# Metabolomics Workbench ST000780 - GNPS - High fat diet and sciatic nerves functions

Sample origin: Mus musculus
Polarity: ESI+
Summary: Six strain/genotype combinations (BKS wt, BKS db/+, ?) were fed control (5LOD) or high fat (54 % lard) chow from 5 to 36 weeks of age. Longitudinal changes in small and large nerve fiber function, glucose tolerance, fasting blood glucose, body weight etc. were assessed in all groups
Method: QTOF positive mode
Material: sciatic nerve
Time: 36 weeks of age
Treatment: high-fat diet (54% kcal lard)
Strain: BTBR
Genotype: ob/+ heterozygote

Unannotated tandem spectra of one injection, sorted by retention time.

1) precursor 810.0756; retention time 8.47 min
        mz     Height
---------------------
  184.0743        249
  264.2696        574
  392.2955        261
  419.3503        574
  421.3650        446
  578.5335        172
  626.5785        226
  630.6121       1000
  648.6252        243
  662.6089        294
  669.6127        400
  750.5833        244
  792.6680        824
  792.7076        184

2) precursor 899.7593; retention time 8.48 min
        mz     Height
---------------------
  264.2687        113
  614.6204         88
  632.6301        400
  650.6447         53
  794.6799       1000
  812.6924        536
  839.6852         94
  841.7141        140
  899.7587        533

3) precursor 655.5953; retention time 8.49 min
        mz     Height
---------------------
   59.0634       1000
  339.2866         33
  355.2838        130
  356.2887        157
  381.3004        290
  382.3028        405
  383.3144        143
  384.3185        202
  409.3314         71
  410.3311        128
  549.4835         46
  550.4896        574
  578.5199        138

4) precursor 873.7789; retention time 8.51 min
        mz     Height
---------------------
  184.0743        202
  676.6571         50
  688.6315         35
  694.6696        130
  815.6990       1000
  856.7205        112

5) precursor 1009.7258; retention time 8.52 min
        mz     Height
---------------------
  184.0741        129
  815.6983       1000
 1009.7271        200

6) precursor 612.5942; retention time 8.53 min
        mz     Height
---------------------
  239.2351         56
  252.3012         58
  264.2713       1000
  310.3012         85
  311.3183         64
  313.2773        411
  339.2821         44
  339.2943        145
  401.3113         48
  577.4971        212
  577.5317        556
  579.5292         87
  595.5646        206
  595.5853         59

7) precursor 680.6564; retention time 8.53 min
        mz     Height
---------------------
  263.2364         36
  265.2514         39
  381.2996        779
  383.3149        344
  407.3156        426
  409.3306        726
  435.3463         45
  547.4708         84
  575.5019       1000
  603.5332        107
  662.6392         61
  663.5520         47

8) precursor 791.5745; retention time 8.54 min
        mz     Height
---------------------
  116.9688         46
  184.0738        263
  185.0770         78
  195.0364       1000
  594.5955         41
  605.5468         35
  606.5517        467
  791.5737        428

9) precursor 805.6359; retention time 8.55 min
        mz     Height
---------------------
  184.0736        238
  185.0765         54
  662.6147        214
  663.6172        199
  664.6207       1000
  690.6405         98
  747.6091         32

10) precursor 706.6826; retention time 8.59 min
        mz     Height
---------------------
   59.0634         48
  184.0727         45
  263.2370         76
  407.3154        780
  409.3318       1000
  421.3282         52
  435.3471        608
  573.4843        701
  587.5034         62
  601.5154        814
  634.6568         34
  689.5732        171
  704.3245         34
  706.6741        352

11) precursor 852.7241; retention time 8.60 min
        mz     Height
---------------------
  425.3986         83
  493.3882        390
  603.5337        110
  672.6611         55
  711.6267       1000
  793.5688         40
  817.6922         78
  834.7155        166

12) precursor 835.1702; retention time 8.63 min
        mz     Height
---------------------
  184.0739         30
  392.3839         14
  535.4071         16
  563.4374         15
  575.5011         21
  614.6229         30
  632.6351         32
  633.6366         18
  637.6173         14
  776.6381         37
  805.6402         54
  806.1356         18
  817.7030         28
  835.1774       1000

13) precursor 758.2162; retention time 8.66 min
        mz     Height
---------------------
  184.0735         37
  207.0322         16
  221.0862         27
  281.0518        155
  295.1000         20
  326.9641         21
  339.2845         23
  341.0148         66
  355.0694         69
  415.0389         68
  420.3214         12
  429.0878         76
  503.1098         97
  758.2181       1000

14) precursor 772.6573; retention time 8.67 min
        mz     Height
---------------------
  184.0738        928
  264.2730        149
  341.3044        764
  395.3539        227
  397.3293       1000
  471.3706        227
  553.5186        115
  574.5535        302
  592.5631        300
  607.5607        292
  631.5970        207
  737.6281        628
  754.6205        792
  755.6285        320

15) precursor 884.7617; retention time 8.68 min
        mz     Height
---------------------
   59.0633         22
  195.0364         42
  264.2684         21
  339.2895         32
  423.3846         37
  628.6360         19
  646.6489         83
  658.6524         25
  687.6298         74
  705.6382         27
  808.6992        179
  826.7151         50
  866.7338         57
  884.7638       1000

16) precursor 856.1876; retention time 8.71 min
        mz     Height
---------------------
  184.0737         36
  264.2689         79
  292.3004         64
  646.6471         67
  658.6479        364
  660.6608         45
  676.6575        407
  694.6643         35
  838.7103       1000
  844.6738         96
  845.6775         62
  856.1844        188

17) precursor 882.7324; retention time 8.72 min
        mz     Height
---------------------
  184.0728        129
  292.3011         30
  320.3308         55
  672.6661         55
  684.6616        303
  686.6807         59
  702.6724        361
  720.6837         44
  823.5579        177
  864.7195       1000
  871.7031         34
  878.7025        103

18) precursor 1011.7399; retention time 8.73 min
        mz     Height
---------------------
  184.0733        127
  816.6933         46
  817.7108       1000
 1011.7295        246

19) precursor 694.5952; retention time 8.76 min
        mz     Height
---------------------
  263.2361         45
  395.3153        239
  397.3310        549
  421.3306        744
  423.3459        287
  575.5017        988
  579.5328        214
  676.6597         37
  694.5944       1000

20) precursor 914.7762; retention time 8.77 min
        mz     Height
---------------------
   59.0628         17
  184.0734         33
  676.6558         24
  807.5841         13
  811.5510         24
  815.6956         54
  838.7100         41
  854.5909        133
  855.5984         13
  856.6776        225
  866.6461         11
  879.7443         23
  897.7342         12
  914.7709       1000

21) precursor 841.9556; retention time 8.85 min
        mz     Height
---------------------
  264.2693        132
  265.2727         85
  292.3002         34
  643.6576        160
  660.6642         78
  661.6675        493
  679.6783         60
  823.7184       1000

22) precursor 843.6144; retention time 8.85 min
        mz     Height
---------------------
  184.0734        446
  264.2678         73
  265.2708         77
  645.6626         89
  649.5596         40
  661.6661         92
  662.6722        112
  663.6708        238
  681.6856         40
  689.6481         37
  702.6487         48
  823.7164         50
  825.7241       1000
  843.6079        130

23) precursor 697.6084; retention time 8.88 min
        mz     Height
---------------------
   59.0629        109
  398.3289         86
  399.3324         74
  422.3343        101
  423.3408        145
  577.5041         44
  578.5043        155
  582.5357        104
  661.6970         79
  678.6784        120
  679.6769       1000
  697.6041        930

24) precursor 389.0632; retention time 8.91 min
        mz     Height
---------------------
  116.9686        279
  134.9789         46
  195.0369       1000
  371.0551        180
  389.0646         53

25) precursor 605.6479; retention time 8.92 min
        mz     Height
---------------------
  111.1213        111
  217.0215        155
  265.2451        171
  265.2646         43
  411.4118        479
  454.4106         56
  578.6571       1000
  578.6790        536

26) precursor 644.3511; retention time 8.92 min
        mz     Height
---------------------
  341.3066        156
  342.3099        259
  343.3127        160
  607.5684         70
  608.5690        291
  609.5703       1000
  627.5838         35

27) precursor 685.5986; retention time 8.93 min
        mz     Height
---------------------
   59.0630       1000
  341.3064        143
  383.3109        166
  384.3199        301
  385.3250        304
  386.3248        155
  409.3298        265
  410.3328        432
  411.3372        446
  412.3424        391
  579.5273        300
  580.5280        858
  607.5687        442
  608.5665        559

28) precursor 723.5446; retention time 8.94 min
        mz     Height
---------------------
   59.0631         32
  323.2270        286
  341.2374         39
  379.2532         33
  397.2639         21
  604.5370         12
  607.5016         19
  608.5688         13
  663.5217        388
  681.5267         12
  706.5077         38
  723.5443       1000

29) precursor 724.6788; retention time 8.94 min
        mz     Height
---------------------
   83.0865         36
  100.1137        647
  323.2240         50
  324.2280         35
  664.5248         98
  724.6807       1000

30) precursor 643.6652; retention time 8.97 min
        mz     Height
---------------------
  267.2683         34
  341.3034        351
  342.3073        364
  606.6207         45
  607.5629        100
  608.5639       1000
  609.6025         64
  609.9731         60
  610.1816         98
  610.3742         88
  610.5581         66
  610.7546         35
  626.5770         56

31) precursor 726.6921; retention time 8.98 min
        mz     Height
---------------------
  100.1131        249
  101.1165         76
  102.0929         31
  311.2345         31
  323.2321         23
  339.2906        103
  388.2704         25
  453.3603         23
  462.3073         23
  585.5193         55
  607.5726         24
  691.6103         44
  709.6117         39
  726.6833       1000

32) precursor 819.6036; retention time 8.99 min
        mz     Height
---------------------
  116.9683         44
  184.0731        203
  185.0764         49
  195.0360       1000
  634.5832         43

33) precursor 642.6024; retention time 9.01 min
        mz     Height
---------------------
  267.2688         59
  341.3040        495
  605.6219         49
  607.5609       1000
  608.6003         74
  608.9698         66
  609.1782        109
  609.3701        103
  609.5544         79
  625.5735         63
  642.5987         75

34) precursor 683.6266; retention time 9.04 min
        mz     Height
---------------------
   59.0634        322
  383.3170         42
  384.3197         44
  409.3291         59
  410.3358         85
  577.5196         15
  578.5223        126
  665.6705         14
  683.6237       1000

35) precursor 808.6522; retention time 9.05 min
        mz     Height
---------------------
  184.0740        346
  493.3921        380
  507.4020        803
  509.4177        434
  535.4349       1000
  563.4608        275
  577.5132        641
  579.5353        362
  610.5875        245
  628.6041        394
  648.5543        211
  748.6071        317
  790.6587        763
  791.6649        293

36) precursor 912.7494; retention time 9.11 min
        mz     Height
---------------------
  195.0358         32
  543.3134         42
  575.4991         27
  599.5031        143
  601.5188        129
  613.4810        105
  615.4962        217
  617.5084         30
  630.3469         19
  825.5663        172
  877.7263         35
  880.6573         19
  895.7390         77
  912.7523       1000

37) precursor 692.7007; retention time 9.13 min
        mz     Height
---------------------
   59.0624        141
  393.2370         27
  577.5195        733
  634.6459         40
  690.4884         27
  692.7025       1000

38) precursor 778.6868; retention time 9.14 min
        mz     Height
---------------------
  100.1127        146
  221.0473         44
  237.0421         14
  473.3294         80
  491.3398         12
  549.4915         14
  577.5148         13
  605.5547         16
  637.5576         12
  663.6146         55
  725.6075         20
  743.6217        198
  761.6395         31
  778.6821       1000

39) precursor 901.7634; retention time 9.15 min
        mz     Height
---------------------
   59.0625         27
  184.0725         45
  195.0364         83
  196.0398         18
  686.6785         37
  704.6907         36
  716.6632         51
  841.6795         12
  843.7322        191
  866.7452        121
  872.7093         13
  880.6788         20
  884.7576         84
  901.7552       1000

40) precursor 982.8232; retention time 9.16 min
        mz     Height
---------------------
  264.2688         49
  401.2900         37
  546.5251        142
  564.5330        142
  788.6150        215
  924.7258         33
  964.8122       1000
  982.8200        463

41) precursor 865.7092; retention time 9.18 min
        mz     Height
---------------------
  547.4736         44
  548.4766         98
  549.4853         84
  550.4901        156
  573.4874        147
  574.4906        313
  575.5038        226
  576.5051        467
  578.5202         34
  682.6453         59
  806.6362        133
  830.7273        430
  848.7391        163
  865.7179       1000

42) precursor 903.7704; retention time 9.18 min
        mz     Height
---------------------
   59.0630         32
  184.0728         60
  706.7055         72
  718.6803        151
  724.7181        175
  844.6728         34
  845.6833        749
  868.7475        113
  886.7728        160
  903.7668       1000

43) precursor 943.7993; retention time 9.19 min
        mz     Height
---------------------
   59.0634         23
  184.0731         43
  600.5145         30
  646.5546         19
  703.6541         49
  844.6786        263
  872.6909         20
  873.7048         74
  883.6221        101
  884.7093         37
  885.7125        341
  908.7675         65
  940.7672         18
  943.7927       1000

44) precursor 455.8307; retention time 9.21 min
        mz     Height
---------------------
   86.0975         33
  321.2108       1000
  322.2152         32
  339.2215        111
  407.3216        201
  455.8325        252

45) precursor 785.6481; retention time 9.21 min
        mz     Height
---------------------
  184.0731        106
  264.2680         63
  265.2729         47
  587.5965         25
  602.5052         34
  602.5302         94
  603.5366         19
  604.5269         28
  604.5940         34
  605.6075        116
  726.5186         24
  767.5961         18
  767.6534        272
  785.6467       1000

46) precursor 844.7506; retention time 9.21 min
        mz     Height
---------------------
  184.0739        658
  185.0757         39
  659.5984         33
  703.6589       1000
  841.9643         46

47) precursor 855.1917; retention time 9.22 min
        mz     Height
---------------------
  184.0741        298
  654.6124         61
  703.6602        132
  711.6300         60
  778.6024        108
  778.6271         72
  814.6963         68
  815.7016        586
  816.6950         63
  836.6652         75
  837.6788       1000
  844.6498         43
  846.6860         46
  855.1962        201

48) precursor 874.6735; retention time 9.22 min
        mz     Height
---------------------
  125.0001         30
  184.0737        683
  185.0768        297
  186.0782        109
  689.6426       1000
  871.9097        105
  872.7058         38

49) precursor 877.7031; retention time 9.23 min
        mz     Height
---------------------
  184.0740        463
  185.0764        135
  186.0781        150
  689.6422        211
  690.6461        321
  691.6437        161
  692.6532       1000
  822.6009        110
  842.7255        149
  858.7005        127
  859.6987        322
  872.7133        253
  873.7145        374
  874.7203        599

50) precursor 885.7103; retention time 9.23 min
        mz     Height
---------------------
  184.0731        114
  185.0762         14
  691.6376         10
  836.6050         11
  837.6212         11
  838.6219         16
  867.7263         10
  868.7061         14
  872.7044         51
  873.7089         90
  874.7155        129
  875.7235         77
  876.7078         16
  885.7115       1000

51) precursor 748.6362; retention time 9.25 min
        mz     Height
---------------------
  184.0715         68
  337.2743         40
  421.3276        152
  423.3452         70
  449.3631         73
  451.3783        168
  477.3955         55
  547.4700        148
  575.5032        122
  606.5665         42
  629.5455        192
  633.5739         86
  731.6133         42
  748.6421       1000

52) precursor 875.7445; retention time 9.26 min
        mz     Height
---------------------
  184.0735        515
  185.0761        201
  186.0773        126
  689.6419        100
  690.6461       1000
  872.9016         55

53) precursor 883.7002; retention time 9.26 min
        mz     Height
---------------------
  184.0728        115
  711.6236         70
  835.6158        126
  872.7083       1000
  873.7114         51
  883.6989        250

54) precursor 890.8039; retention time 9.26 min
        mz     Height
---------------------
  573.4880        386
  575.5029        380
  577.5190         92
  591.4952         49
  599.5028        232
  601.5175        360
  603.5315         74
  617.5137         41
  837.7292         63
  855.7422       1000
  873.7509        184

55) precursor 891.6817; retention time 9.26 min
        mz     Height
---------------------
  573.4874        129
  574.4884        322
  575.5018        126
  576.5065        230
  578.5226         56
  590.4542         46
  599.5025         61
  600.5032        165
  601.5171        116
  602.5197        289
  838.7311         53
  856.7457       1000
  874.7524        158
  891.6891        708

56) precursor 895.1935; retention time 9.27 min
        mz     Height
---------------------
  146.9815        119
  467.2483         30
  689.6397        303
  690.6492         85
  711.6256        801
  712.6236        328
  835.6175       1000
  836.6187        508
  859.7719         44
  895.1955        269

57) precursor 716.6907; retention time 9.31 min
        mz     Height
---------------------
   59.0627        356
  714.3894         13
  716.6873       1000

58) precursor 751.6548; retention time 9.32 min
        mz     Height
---------------------
   59.0626        145
  323.2259         29
  351.2562         49
  369.2657          6
  379.2904          9
  578.5095          7
  580.5378          7
  653.5812         10
  691.5547         99
  708.5076         10
  749.1326          7
  751.6500       1000

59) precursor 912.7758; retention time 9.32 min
        mz     Height
---------------------
  277.2173         87
  575.5036         30
  597.4875         35
  599.5031        119
  601.5137        345
  613.4814        555
  615.4973        496
  825.5618         59
  853.5916         41
  877.7227         90
  894.7638         35
  895.7320       1000

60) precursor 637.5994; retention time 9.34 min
        mz     Height
---------------------
  268.3003        414
  269.3039        284
  286.3127         46
  287.3131         46
  313.2800         35
  368.3881        105
  369.3936        154
  618.6522         43
  619.5897         46
  619.6558       1000
  635.6042         30
  637.6002        655

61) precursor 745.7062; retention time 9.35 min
        mz     Height
---------------------
   88.0765        285
  135.1162         15
  184.0657         13
  184.0770         24
  252.2691         21
  435.3616         47
  437.3470         20
  439.3691         48
  603.5263         44
  604.5325        156
  604.5486         24
  630.5773         16
  710.5421         65
  745.7111       1000

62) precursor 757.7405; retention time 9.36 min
        mz     Height
---------------------
   83.0858         14
  100.1128        315
  184.0727         19
  337.2419         35
  338.2425         34
  574.4720         30
  577.5770         15
  675.5954        128
  697.5839        100
  697.6119         38
  698.4805         12
  739.6069         38
  739.6278         47
  757.7413       1000

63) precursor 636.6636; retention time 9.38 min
        mz     Height
---------------------
  268.3003        245
  286.3115         45
  368.3874        101
  618.6525        330
  634.6395         13
  636.6650       1000

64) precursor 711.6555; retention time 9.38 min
        mz     Height
---------------------
   59.0628        205
  409.3315        471
  410.3343        638
  411.3455        426
  412.3509        576
  437.3623        135
  438.3659        415
  551.5214         81
  552.5068         95
  577.5328        120
  578.5196        592
  605.5436        115
  605.5607         89
  606.5542       1000

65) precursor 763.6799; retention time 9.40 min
        mz     Height
---------------------
  463.3791        327
  464.3813        537
  465.3949        606
  466.3969       1000
  489.3923        309
  490.3976        498
  491.4080        454
  492.4119        860
  548.4761        610
  574.4883        814
  575.5015        302
  576.5048        954
  602.5228        698
  746.6362        306

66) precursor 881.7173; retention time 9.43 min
        mz     Height
---------------------
  184.0734        177
  578.5216         38
  608.4968         50
  698.6074         36
  740.6620         31
  822.6052         62
  868.6672         44
  872.7051       1000
  873.7106        903

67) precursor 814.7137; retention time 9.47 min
        mz     Height
---------------------
  184.0732        444
  517.4246       1000
  519.4409        701
  543.4414        546
  545.4545        174
  571.4723        549
  573.4861        497
  597.4882        337
  599.5010        560
  634.6360        104
  652.6613         76
  779.6516         78
  796.6770        278
  797.6638        639

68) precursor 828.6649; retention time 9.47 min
        mz     Height
---------------------
  184.0750         31
  264.2689        126
  529.3795         31
  601.5181         50
  618.6177         58
  630.6149        332
  632.6342         32
  648.6261        386
  666.6349         41
  687.6286         40
  768.5240         39
  810.6804       1000
  811.6369         68

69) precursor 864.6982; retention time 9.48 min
        mz     Height
---------------------
  549.4851        156
  551.5014        137
  565.4816        351
  567.4362         53
  569.4556         71
  575.4999        146
  577.5180        505
  590.4881         34
  591.4960       1000
  593.5118        107
  597.4858         83
  603.5357        101
  619.5260         68
  847.7295        164

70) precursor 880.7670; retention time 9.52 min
        mz     Height
---------------------
  184.0742        208
  551.5060        483
  563.5007        329
  575.5051        249
  577.5197        582
  581.4780        232
  589.5156        255
  591.5330        268
  607.4943       1000
  697.6100        235
  821.5963        372
  863.6774        381
  863.7582        246
  872.7104        990

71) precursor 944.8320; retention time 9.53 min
        mz     Height
---------------------
  359.3133        102
  491.3746        215
  501.3908        150
  569.3331        285
  599.5036        323
  601.5175        187
  603.5319         78
  627.5323        138
  629.5471         88
  781.6344        168
  799.6687        233
  886.7212       1000
  909.7873        548
  927.8038         91

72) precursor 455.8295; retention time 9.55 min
        mz     Height
---------------------
  124.9999         32
  162.9465         34
  163.0128         60
  321.2097       1000
  322.2090         31
  339.2211        114
  407.3215        220
  445.2791         33
  455.8332        363

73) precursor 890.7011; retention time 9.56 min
        mz     Height
---------------------
  575.5038        336
  577.5186        370
  589.4841         45
  591.4990       1000
  593.5139        171
  603.5350        281
  617.5148        745
  619.5294        255
  873.7514        266
  890.6882         52

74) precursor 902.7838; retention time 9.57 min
        mz     Height
---------------------
  184.0732         89
  601.5176         88
  603.5163        541
  605.5092        149
  615.4894         58
  617.5186        106
  629.5092         80
  717.6744       1000
  820.6429         49
  844.6830        679
  885.7621        245
  894.6917         73
  895.6908         88
  897.7634         56

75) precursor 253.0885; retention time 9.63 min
        mz     Height
---------------------
   59.0633        490
  116.9686        780
  134.9789         64
  195.0365       1000
  253.0903         99

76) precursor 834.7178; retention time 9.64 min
        mz     Height
---------------------
   88.0757         32
  535.4385         26
  549.4897         18
  575.5021        582
  577.5159        131
  603.5344        493
  817.6880         31
  834.7122       1000

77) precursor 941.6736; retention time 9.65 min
        mz     Height
---------------------
  116.9671         52
  195.0363       1000
  604.5366         31
  906.7776         57
  923.8005         80
  924.7872         43
  941.6754        985

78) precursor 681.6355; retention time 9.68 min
        mz     Height
---------------------
  341.3046         73
  395.3535         43
  396.3588         70
  397.3634        117
  496.2722         40
  552.3239         45
  608.4203         59
  625.4893         54
  663.6234       1000
  664.4326         30
  664.4599        256
  681.6292         87

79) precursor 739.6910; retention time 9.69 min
        mz     Height
---------------------
   59.0627        444
  437.3601        362
  438.3624        325
  439.3853        260
  440.3822        409
  465.3912        537
  466.3944       1000
  468.4135        187
  524.4709        390
  550.4905        171
  551.5010        237
  552.5062        879
  578.5212        279
  606.5494        612

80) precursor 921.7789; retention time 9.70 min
        mz     Height
---------------------
  492.3780         77
  575.5012        156
  576.5036        272
  601.5171         64
  602.5218        158
  603.5331        520
  604.5364       1000
  606.5511         69
  758.6353         69
  765.6443         64
  775.6656         65
  776.6691        160
  886.7917        416
  904.7932        221

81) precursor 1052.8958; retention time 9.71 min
        mz     Height
---------------------
  184.0723         43
  253.0880        133
  264.2700         59
  394.4017         55
  427.3087         43
  590.5825         39
  602.5897         59
  620.5952         39
  626.6061         49
  858.6924        560
  976.8580         56
 1020.8700        100
 1034.8776        706
 1052.8914       1000

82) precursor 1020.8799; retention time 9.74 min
        mz     Height
---------------------
  195.0360         61
  264.2690         52
  401.2879          9
  558.5589         11
  574.5555         23
  576.5688         42
  590.5839         10
  602.5869        105
  604.5991         23
  620.5959         36
 1002.8659        268
 1020.8763       1000

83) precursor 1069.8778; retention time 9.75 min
        mz     Height
---------------------
  195.0356        154
  366.3705         14
  394.4039         14
  626.6206         14
  873.7056         13
  874.7079         54
  875.7142        210
 1034.8811         55
 1034.9231         13
 1051.9144         27
 1052.8936        116
 1060.8638         85
 1060.9001         16
 1069.8799       1000

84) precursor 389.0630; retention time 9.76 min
        mz     Height
---------------------
  116.9688        280
  134.9794         39
  195.0368       1000
  371.0549        184
  389.0659         61

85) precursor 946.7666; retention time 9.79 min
        mz     Height
---------------------
  491.3713        146
  493.3883        112
  501.3926         44
  503.4079         59
  599.5005         27
  601.5179        238
  603.5331         39
  761.6538         63
  783.6486         62
  789.6429         34
  790.6534         77
  801.6801         98
  911.8098         29
  946.7704       1000

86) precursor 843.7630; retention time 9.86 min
        mz     Height
---------------------
  544.4453        273
  545.4578        567
  546.4612        959
  547.4733        410
  548.4765        738
  571.4734        451
  572.4765        899
  573.4890        299
  574.4923        657
  576.5077        331
  598.4929        446
  600.5079        516
  602.5228        578
  826.7012       1000

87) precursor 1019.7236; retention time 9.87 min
        mz     Height
---------------------
  116.9688         49
  195.0367       1000
 1019.7236        873

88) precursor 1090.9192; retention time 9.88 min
        mz     Height
---------------------
  628.6017        116
  630.6207         49
  646.6122         93
  648.6290         34
  791.6567         32
 1072.9103       1000
 1090.9133        686

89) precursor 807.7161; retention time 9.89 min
        mz     Height
---------------------
   59.0627         79
  493.4228         82
  495.4386         63
  508.4316         13
  519.4391         76
  521.4547        113
  547.4692        108
  549.4884         67
  575.5039         92
  577.5096         22
  603.5390         27
  606.5359         15
  789.7830         13
  807.7144       1000

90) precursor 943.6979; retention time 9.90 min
        mz     Height
---------------------
  116.9687         35
  195.0365       1000
  597.5078         38
  604.5329         55
  622.4907         60
  623.4998         30
  749.6006         55
  861.6827         63
  926.8080         59
  943.6884        713

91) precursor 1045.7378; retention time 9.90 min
        mz     Height
---------------------
  116.9677         49
  195.0366       1000
 1045.7313        438
